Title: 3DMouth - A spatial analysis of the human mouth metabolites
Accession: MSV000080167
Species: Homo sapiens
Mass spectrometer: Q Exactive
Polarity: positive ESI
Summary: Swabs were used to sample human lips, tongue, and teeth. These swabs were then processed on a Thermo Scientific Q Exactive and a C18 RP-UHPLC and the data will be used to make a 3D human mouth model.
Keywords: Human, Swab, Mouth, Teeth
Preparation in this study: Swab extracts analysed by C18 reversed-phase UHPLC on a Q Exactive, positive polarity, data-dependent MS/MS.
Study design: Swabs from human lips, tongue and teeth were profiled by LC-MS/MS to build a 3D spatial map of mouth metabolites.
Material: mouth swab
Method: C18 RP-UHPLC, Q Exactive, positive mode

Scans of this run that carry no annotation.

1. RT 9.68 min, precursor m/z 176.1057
pico 82.0531 intens. 32
pico 93.0452 intens. 9
pico 94.0530 intens. 17
pico 95.0608 intens. 24
pico 108.0685 intens. 9
pico 120.0557 intens. 7
pico 122.0715 intens. 7
pico 134.0712 intens. 59
pico 135.0791 intens. 100
pico 136.0742 intens. 8
pico 136.0859 intens. 14
pico 153.0895 intens. 7
pico 161.0820 intens. 9
pico 176.1057 intens. 57

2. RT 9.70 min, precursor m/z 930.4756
pico 87.0445 intens. 4
pico 89.0602 intens. 8
pico 91.0578 intens. 5
pico 95.0163 intens. 4
pico 103.0757 intens. 100
pico 104.0790 intens. 5
pico 133.0859 intens. 5
pico 147.0471 intens. 11
pico 147.1014 intens. 23
pico 167.0553 intens. 7
pico 191.0731 intens. 4
pico 225.0426 intens. 4
pico 239.0947 intens. 17
pico 299.0613 intens. 11

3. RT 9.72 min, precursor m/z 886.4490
pico 89.0601 intens. 6
pico 91.0577 intens. 5
pico 95.0162 intens. 4
pico 103.0756 intens. 100
pico 104.0789 intens. 4
pico 115.0754 intens. 4
pico 147.0470 intens. 11
pico 147.1013 intens. 21
pico 167.0552 intens. 8
pico 191.0731 intens. 4
pico 225.0424 intens. 4
pico 237.0786 intens. 5
pico 239.0946 intens. 16
pico 299.0611 intens. 11

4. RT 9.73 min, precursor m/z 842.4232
pico 89.0601 intens. 4
pico 91.0578 intens. 4
pico 95.0163 intens. 3
pico 103.0756 intens. 100
pico 104.0789 intens. 5
pico 115.0754 intens. 3
pico 147.0470 intens. 9
pico 147.1014 intens. 25
pico 167.0553 intens. 6
pico 191.0732 intens. 4
pico 225.0426 intens. 4
pico 237.0787 intens. 6
pico 239.0947 intens. 14
pico 299.0612 intens. 10

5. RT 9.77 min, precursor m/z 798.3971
pico 89.0601 intens. 4
pico 91.0578 intens. 4
pico 103.0756 intens. 100
pico 104.0789 intens. 5
pico 147.0470 intens. 4
pico 147.1014 intens. 22
pico 167.0553 intens. 6
pico 181.0708 intens. 4
pico 207.0866 intens. 4
pico 225.0426 intens. 5
pico 237.0787 intens. 7
pico 239.0947 intens. 12
pico 299.0611 intens. 10
pico 311.0968 intens. 4

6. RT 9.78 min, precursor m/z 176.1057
pico 82.0531 intens. 32
pico 93.0452 intens. 7
pico 94.0530 intens. 15
pico 95.0608 intens. 20
pico 108.0685 intens. 8
pico 120.0557 intens. 6
pico 122.0714 intens. 5
pico 134.0713 intens. 50
pico 135.0791 intens. 100
pico 136.0741 intens. 5
pico 136.0856 intens. 10
pico 153.0895 intens. 8
pico 161.0820 intens. 8
pico 176.1057 intens. 66

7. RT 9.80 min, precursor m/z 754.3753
pico 89.0601 intens. 5
pico 91.0578 intens. 4
pico 103.0757 intens. 100
pico 104.0789 intens. 5
pico 147.0473 intens. 4
pico 147.1014 intens. 29
pico 167.0552 intens. 6
pico 181.0710 intens. 6
pico 207.0864 intens. 5
pico 225.0424 intens. 5
pico 237.0791 intens. 9
pico 239.0948 intens. 9
pico 299.0612 intens. 11
pico 311.0972 intens. 5

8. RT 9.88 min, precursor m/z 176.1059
pico 82.0531 intens. 32
pico 93.0451 intens. 8
pico 94.0530 intens. 17
pico 95.0608 intens. 23
pico 108.0685 intens. 10
pico 120.0557 intens. 7
pico 122.0714 intens. 6
pico 134.0713 intens. 57
pico 135.0791 intens. 100
pico 136.0741 intens. 6
pico 136.0859 intens. 12
pico 153.0896 intens. 6
pico 161.0820 intens. 9
pico 176.1057 intens. 60

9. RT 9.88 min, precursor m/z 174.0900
pico 82.0531 intens. 26
pico 83.0608 intens. 8
pico 92.0373 intens. 39
pico 93.0452 intens. 15
pico 94.0529 intens. 13
pico 95.0608 intens. 14
pico 120.0556 intens. 8
pico 128.1433 intens. 20
pico 132.0556 intens. 8
pico 133.0634 intens. 36
pico 134.0713 intens. 61
pico 135.0790 intens. 100
pico 148.0867 intens. 9
pico 174.0900 intens. 85

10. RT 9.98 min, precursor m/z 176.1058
pico 82.0531 intens. 35
pico 93.0452 intens. 9
pico 94.0530 intens. 19
pico 95.0608 intens. 24
pico 108.0685 intens. 11
pico 120.0557 intens. 8
pico 122.0714 intens. 6
pico 134.0713 intens. 66
pico 135.0791 intens. 100
pico 136.0741 intens. 6
pico 136.0859 intens. 13
pico 153.0895 intens. 6
pico 161.0819 intens. 9
pico 176.1057 intens. 58

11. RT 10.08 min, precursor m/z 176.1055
pico 82.0531 intens. 26
pico 93.0452 intens. 8
pico 94.0530 intens. 15
pico 95.0608 intens. 20
pico 108.0684 intens. 8
pico 120.0557 intens. 6
pico 122.0714 intens. 5
pico 134.0712 intens. 52
pico 135.0791 intens. 100
pico 136.0740 intens. 6
pico 136.0856 intens. 11
pico 153.0895 intens. 7
pico 161.0820 intens. 7
pico 176.1056 intens. 57

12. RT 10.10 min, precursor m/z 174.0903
pico 82.0530 intens. 29
pico 92.0373 intens. 45
pico 93.0452 intens. 15
pico 94.0529 intens. 16
pico 95.0607 intens. 16
pico 107.0606 intens. 8
pico 108.0683 intens. 9
pico 128.1433 intens. 23
pico 132.0556 intens. 10
pico 133.0634 intens. 38
pico 134.0713 intens. 65
pico 135.0789 intens. 100
pico 148.0868 intens. 10
pico 174.0899 intens. 75

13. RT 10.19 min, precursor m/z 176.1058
pico 82.0531 intens. 27
pico 93.0452 intens. 10
pico 94.0530 intens. 18
pico 95.0608 intens. 22
pico 108.0685 intens. 9
pico 120.0557 intens. 7
pico 122.0715 intens. 7
pico 134.0713 intens. 56
pico 135.0791 intens. 100
pico 136.0743 intens. 8
pico 136.0863 intens. 15
pico 153.0895 intens. 7
pico 161.0820 intens. 8
pico 176.1060 intens. 58

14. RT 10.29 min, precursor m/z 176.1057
pico 82.0531 intens. 31
pico 93.0452 intens. 8
pico 94.0530 intens. 16
pico 95.0609 intens. 21
pico 108.0685 intens. 9
pico 120.0557 intens. 6
pico 122.0714 intens. 6
pico 134.0713 intens. 57
pico 135.0791 intens. 100
pico 136.0742 intens. 7
pico 136.0859 intens. 12
pico 153.0896 intens. 6
pico 161.0820 intens. 8
pico 176.1058 intens. 58

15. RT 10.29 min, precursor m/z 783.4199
pico 87.0446 intens. 3
pico 89.0602 intens. 12
pico 91.0579 intens. 6
pico 95.0163 intens. 9
pico 103.0757 intens. 100
pico 104.0790 intens. 6
pico 133.0860 intens. 7
pico 145.0679 intens. 4
pico 147.0491 intens. 11
pico 147.1014 intens. 19
pico 167.0556 intens. 4
pico 225.0425 intens. 7
pico 299.0612 intens. 6

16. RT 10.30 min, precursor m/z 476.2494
pico 111.0451 intens. 3
pico 130.1600 intens. 3
pico 155.0701 intens. 57
pico 156.0748 intens. 3
pico 173.0834 intens. 11
pico 200.2371 intens. 100
pico 201.2407 intens. 21
pico 217.1104 intens. 16
pico 389.1843 intens. 8
pico 433.2065 intens. 52
pico 434.2201 intens. 11

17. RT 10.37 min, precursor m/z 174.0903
pico 82.0530 intens. 29
pico 83.0608 intens. 8
pico 92.0373 intens. 44
pico 93.0452 intens. 16
pico 94.0529 intens. 19
pico 95.0607 intens. 15
pico 108.0684 intens. 9
pico 128.1433 intens. 32
pico 132.0556 intens. 9
pico 133.0634 intens. 37
pico 134.0713 intens. 69
pico 135.0789 intens. 100
pico 148.0867 intens. 10
pico 174.0899 intens. 89

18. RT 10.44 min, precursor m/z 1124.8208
pico 81.0705 intens. 14
pico 89.0611 intens. 14
pico 95.0869 intens. 12
pico 103.0757 intens. 90
pico 109.1013 intens. 8
pico 147.1014 intens. 17
pico 253.2158 intens. 100
pico 254.2197 intens. 14
pico 255.2314 intens. 62
pico 256.2349 intens. 8
pico 281.2473 intens. 35
pico 307.2621 intens. 23
pico 309.2782 intens. 93
pico 310.2817 intens. 16

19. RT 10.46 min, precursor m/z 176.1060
pico 82.0531 intens. 34
pico 93.0452 intens. 8
pico 94.0530 intens. 18
pico 95.0608 intens. 23
pico 108.0684 intens. 10
pico 120.0557 intens. 7
pico 122.0715 intens. 6
pico 134.0713 intens. 62
pico 135.0791 intens. 100
pico 136.0741 intens. 7
pico 136.0861 intens. 14
pico 153.0895 intens. 7
pico 161.0820 intens. 10
pico 176.1058 intens. 55

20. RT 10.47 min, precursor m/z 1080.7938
pico 81.0704 intens. 14
pico 89.0602 intens. 15
pico 95.0859 intens. 15
pico 103.0757 intens. 94
pico 147.1016 intens. 14
pico 253.2160 intens. 100
pico 254.2193 intens. 17
pico 255.2316 intens. 64
pico 256.2351 intens. 12
pico 281.2470 intens. 44
pico 282.2510 intens. 9
pico 307.2626 intens. 24
pico 309.2784 intens. 89
pico 310.2819 intens. 20

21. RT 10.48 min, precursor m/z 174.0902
pico 82.0531 intens. 29
pico 92.0373 intens. 44
pico 93.0453 intens. 14
pico 94.0530 intens. 14
pico 95.0608 intens. 14
pico 108.0684 intens. 8
pico 120.0557 intens. 9
pico 128.1434 intens. 29
pico 132.0557 intens. 9
pico 133.0635 intens. 39
pico 134.0714 intens. 61
pico 135.0790 intens. 100
pico 148.0868 intens. 9
pico 174.0900 intens. 79

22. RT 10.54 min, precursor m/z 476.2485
pico 111.0453 intens. 7
pico 116.1368 intens. 3
pico 155.0722 intens. 66
pico 156.0755 intens. 4
pico 173.0830 intens. 16
pico 200.2371 intens. 100
pico 201.2405 intens. 21
pico 217.1101 intens. 16
pico 335.3688 intens. 4
pico 389.1846 intens. 10
pico 433.2077 intens. 40
pico 434.2171 intens. 12

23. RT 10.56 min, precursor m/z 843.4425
pico 87.0454 intens. 3
pico 89.0603 intens. 11
pico 91.0579 intens. 4
pico 95.0173 intens. 7
pico 103.0757 intens. 100
pico 104.0803 intens. 5
pico 133.0860 intens. 5
pico 147.0471 intens. 8
pico 147.1015 intens. 18
pico 167.0575 intens. 3
pico 225.0426 intens. 5
pico 299.0611 intens. 5

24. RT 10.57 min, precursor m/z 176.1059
pico 82.0531 intens. 34
pico 93.0452 intens. 9
pico 94.0530 intens. 15
pico 95.0608 intens. 24
pico 108.0685 intens. 9
pico 120.0557 intens. 6
pico 134.0712 intens. 51
pico 135.0791 intens. 100
pico 136.0742 intens. 8
pico 136.0860 intens. 15
pico 137.0822 intens. 6
pico 153.0895 intens. 8
pico 161.0820 intens. 10
pico 176.1057 intens. 67

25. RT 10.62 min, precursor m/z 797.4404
pico 87.0445 intens. 5
pico 89.0601 intens. 12
pico 91.0578 intens. 6
pico 95.0173 intens. 7
pico 103.0757 intens. 100
pico 104.0801 intens. 4
pico 133.0861 intens. 8
pico 145.0696 intens. 3
pico 147.0470 intens. 9
pico 147.1013 intens. 21
pico 225.0424 intens. 7
pico 227.0250 intens. 3
pico 299.0619 intens. 5
pico 359.0338 intens. 3

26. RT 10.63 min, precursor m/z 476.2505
pico 85.0776 intens. 3
pico 87.0928 intens. 5
pico 91.9285 intens. 4
pico 111.0454 intens. 10
pico 155.0702 intens. 82
pico 173.0690 intens. 5
pico 173.0832 intens. 23
pico 200.2372 intens. 100
pico 201.2405 intens. 20
pico 217.1096 intens. 13
pico 389.1859 intens. 5
pico 427.5180 intens. 3
pico 433.2059 intens. 59
pico 434.2181 intens. 16

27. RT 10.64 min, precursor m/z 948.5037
pico 87.0454 intens. 5
pico 89.0602 intens. 12
pico 91.0587 intens. 4
pico 95.0163 intens. 6
pico 103.0757 intens. 100
pico 104.0792 intens. 5
pico 133.0877 intens. 5
pico 147.0491 intens. 4
pico 147.1014 intens. 16
pico 225.0428 intens. 5
pico 253.2159 intens. 10
pico 255.2318 intens. 6
pico 299.0667 intens. 4
pico 309.2786 intens. 8

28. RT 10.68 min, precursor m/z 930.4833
pico 87.0454 intens. 3
pico 89.0602 intens. 11
pico 91.0579 intens. 5
pico 95.0164 intens. 8
pico 103.0757 intens. 100
pico 104.0792 intens. 6
pico 133.0876 intens. 5
pico 147.0469 intens. 7
pico 147.1014 intens. 20
pico 225.0437 intens. 6
pico 299.0666 intens. 4

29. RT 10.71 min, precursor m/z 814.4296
pico 87.0454 intens. 4
pico 89.0610 intens. 13
pico 91.0587 intens. 4
pico 95.0173 intens. 8
pico 103.0756 intens. 100
pico 104.0789 intens. 7
pico 133.0861 intens. 7
pico 147.0492 intens. 6
pico 147.1014 intens. 18
pico 167.0578 intens. 4
pico 225.0457 intens. 6

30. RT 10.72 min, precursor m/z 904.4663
pico 87.0453 intens. 3
pico 89.0611 intens. 9
pico 91.0587 intens. 4
pico 95.0163 intens. 7
pico 103.0757 intens. 100
pico 104.0801 intens. 5
pico 133.0877 intens. 5
pico 147.0470 intens. 7
pico 147.1035 intens. 18
pico 167.0574 intens. 5
pico 225.0425 intens. 6
pico 299.0667 intens. 4

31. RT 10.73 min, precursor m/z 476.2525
pico 111.0451 intens. 4
pico 155.0703 intens. 52
pico 173.0808 intens. 15
pico 200.2371 intens. 100
pico 201.2405 intens. 27
pico 217.1102 intens. 10
pico 389.1867 intens. 8
pico 433.2053 intens. 37
pico 434.2180 intens. 11

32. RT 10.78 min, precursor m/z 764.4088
pico 87.0451 intens. 5
pico 89.0602 intens. 21
pico 90.9781 intens. 4
pico 91.0587 intens. 4
pico 95.0170 intens. 5
pico 103.0757 intens. 100
pico 147.0489 intens. 14
pico 147.1014 intens. 21
pico 225.0450 intens. 4
pico 226.9534 intens. 8
pico 281.2471 intens. 21
pico 309.2781 intens. 22
pico 404.2035 intens. 4
pico 451.2637 intens. 4

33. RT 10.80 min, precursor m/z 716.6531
pico 81.0710 intens. 17
pico 87.0451 intens. 9
pico 89.0602 intens. 32
pico 95.0868 intens. 7
pico 97.1023 intens. 8
pico 103.0768 intens. 58
pico 133.0873 intens. 8
pico 226.9549 intens. 7
pico 281.2471 intens. 87
pico 282.2556 intens. 17
pico 283.2668 intens. 6
pico 309.2788 intens. 100
pico 310.2852 intens. 7
pico 695.7596 intens. 6

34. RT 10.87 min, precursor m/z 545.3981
pico 116.1448 intens. 3
pico 200.2371 intens. 100
pico 201.2405 intens. 13
pico 270.3152 intens. 19
pico 271.3235 intens. 6

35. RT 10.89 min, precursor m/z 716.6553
pico 81.0709 intens. 7
pico 87.0452 intens. 11
pico 89.0612 intens. 27
pico 95.0864 intens. 7
pico 103.0758 intens. 54
pico 133.0873 intens. 22
pico 147.1031 intens. 6
pico 194.0649 intens. 6
pico 281.2520 intens. 75
pico 282.2530 intens. 7
pico 283.2661 intens. 13
pico 309.2791 intens. 100
pico 310.2846 intens. 16
pico 705.3975 intens. 6

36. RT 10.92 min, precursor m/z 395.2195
pico 116.9721 intens. 60
pico 130.1590 intens. 83
pico 158.9969 intens. 28
pico 173.0107 intens. 57
pico 174.9901 intens. 100
pico 177.0057 intens. 59
pico 189.0055 intens. 79
pico 203.0239 intens. 27
pico 330.8198 intens. 61
pico 331.1768 intens. 95
pico 332.1848 intens. 29
pico 332.8159 intens. 43
pico 349.1875 intens. 67
pico 367.2061 intens. 28

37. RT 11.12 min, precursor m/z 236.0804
pico 84.9601 intens. 16
pico 111.0456 intens. 13
pico 155.0701 intens. 67
pico 163.0275 intens. 29
pico 169.9325 intens. 20
pico 181.0645 intens. 12
pico 183.9146 intens. 21
pico 201.9222 intens. 24
pico 203.9384 intens. 21
pico 213.9224 intens. 100
pico 214.0855 intens. 25
pico 229.0784 intens. 9
pico 231.9368 intens. 16
pico 236.0801 intens. 85

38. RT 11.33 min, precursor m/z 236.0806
pico 155.0702 intens. 21
pico 163.0297 intens. 9
pico 169.9327 intens. 23
pico 173.0831 intens. 9
pico 183.9146 intens. 18
pico 185.9305 intens. 8
pico 201.9224 intens. 24
pico 203.9385 intens. 17
pico 213.9224 intens. 100
pico 214.0855 intens. 7
pico 214.9231 intens. 7
pico 219.9330 intens. 10
pico 231.9367 intens. 14
pico 236.0801 intens. 27

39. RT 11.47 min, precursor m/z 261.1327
pico 83.0504 intens. 11
pico 84.9610 intens. 9
pico 111.0445 intens. 18
pico 113.9651 intens. 8
pico 127.0769 intens. 13
pico 149.0231 intens. 18
pico 155.0701 intens. 100
pico 156.0750 intens. 6
pico 173.0808 intens. 34
pico 217.1091 intens. 8
pico 224.9013 intens. 10
pico 237.9083 intens. 27
pico 255.9217 intens. 8
pico 261.1321 intens. 54

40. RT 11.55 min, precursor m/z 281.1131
pico 89.0603 intens. 32
pico 107.0706 intens. 31
pico 175.0528 intens. 13
pico 193.1002 intens. 18
pico 208.8863 intens. 23
pico 219.0763 intens. 100
pico 220.0826 intens. 17
pico 226.8963 intens. 7
pico 231.8991 intens. 35
pico 236.8774 intens. 23
pico 237.0868 intens. 33
pico 241.8874 intens. 15
pico 253.8852 intens. 21
pico 259.8990 intens. 17

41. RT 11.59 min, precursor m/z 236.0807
pico 111.0443 intens. 6
pico 155.0701 intens. 17
pico 163.0276 intens. 8
pico 169.9326 intens. 21
pico 173.0810 intens. 6
pico 183.9120 intens. 24
pico 185.9279 intens. 6
pico 201.9225 intens. 23
pico 203.9381 intens. 22
pico 213.9224 intens. 100
pico 214.9226 intens. 8
pico 219.9335 intens. 11
pico 231.9329 intens. 15
pico 236.0802 intens. 17

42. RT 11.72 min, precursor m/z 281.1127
pico 89.0604 intens. 35
pico 107.0705 intens. 30
pico 147.0568 intens. 6
pico 175.0526 intens. 13
pico 193.1002 intens. 24
pico 208.8861 intens. 15
pico 219.0759 intens. 100
pico 220.0822 intens. 15
pico 226.8961 intens. 11
pico 231.8996 intens. 23
pico 236.8817 intens. 14
pico 237.0867 intens. 27
pico 241.8864 intens. 7
pico 253.8848 intens. 21

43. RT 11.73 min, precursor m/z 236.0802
pico 155.0702 intens. 20
pico 163.0275 intens. 6
pico 169.9351 intens. 18
pico 173.0811 intens. 7
pico 183.9120 intens. 21
pico 185.9277 intens. 6
pico 201.9226 intens. 22
pico 203.9382 intens. 19
pico 213.9224 intens. 100
pico 214.0889 intens. 5
pico 214.9261 intens. 7
pico 219.9329 intens. 10
pico 231.9328 intens. 17
pico 236.0802 intens. 23

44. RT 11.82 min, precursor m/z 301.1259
pico 119.0582 intens. 4
pico 155.0715 intens. 5
pico 195.8979 intens. 6
pico 206.8901 intens. 5
pico 213.9085 intens. 6
pico 224.9007 intens. 8
pico 251.8888 intens. 27
pico 254.8510 intens. 14
pico 256.8564 intens. 8
pico 268.8547 intens. 6
pico 278.8737 intens. 5
pico 301.1260 intens. 100

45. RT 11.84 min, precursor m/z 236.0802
pico 111.0441 intens. 6
pico 155.0700 intens. 19
pico 163.0279 intens. 7
pico 169.9329 intens. 20
pico 173.0834 intens. 7
pico 183.9120 intens. 18
pico 201.9226 intens. 22
pico 203.9382 intens. 19
pico 213.8934 intens. 4
pico 213.9224 intens. 100
pico 214.9231 intens. 7
pico 219.9330 intens. 12
pico 231.9328 intens. 16
pico 236.0801 intens. 25

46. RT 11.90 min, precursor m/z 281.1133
pico 89.0602 intens. 30
pico 107.0706 intens. 31
pico 147.0563 intens. 5
pico 149.0248 intens. 4
pico 175.0529 intens. 19
pico 193.0621 intens. 5
pico 193.0974 intens. 27
pico 219.0761 intens. 100
pico 220.0827 intens. 16
pico 231.9033 intens. 18
pico 236.8801 intens. 7
pico 237.0880 intens. 35
pico 253.8849 intens. 20
pico 254.8924 intens. 4

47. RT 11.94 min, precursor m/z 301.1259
pico 78.9745 intens. 3
pico 115.9805 intens. 3
pico 224.9004 intens. 8
pico 236.8794 intens. 4
pico 251.8887 intens. 15
pico 254.8892 intens. 4
pico 256.8545 intens. 6
pico 268.8570 intens. 4
pico 269.8539 intens. 4
pico 275.2437 intens. 3
pico 301.1252 intens. 100

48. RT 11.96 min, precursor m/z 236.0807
pico 155.0702 intens. 24
pico 163.0278 intens. 11
pico 169.9327 intens. 22
pico 173.0811 intens. 9
pico 183.9121 intens. 22
pico 185.9277 intens. 8
pico 201.9225 intens. 23
pico 203.9413 intens. 23
pico 213.9224 intens. 100
pico 214.0889 intens. 8
pico 214.9266 intens. 9
pico 219.9333 intens. 9
pico 231.9331 intens. 15
pico 236.0802 intens. 33

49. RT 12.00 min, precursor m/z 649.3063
pico 111.0455 intens. 8
pico 155.0702 intens. 100
pico 156.0747 intens. 5
pico 173.0831 intens. 28
pico 217.1102 intens. 19
pico 470.0053 intens. 6
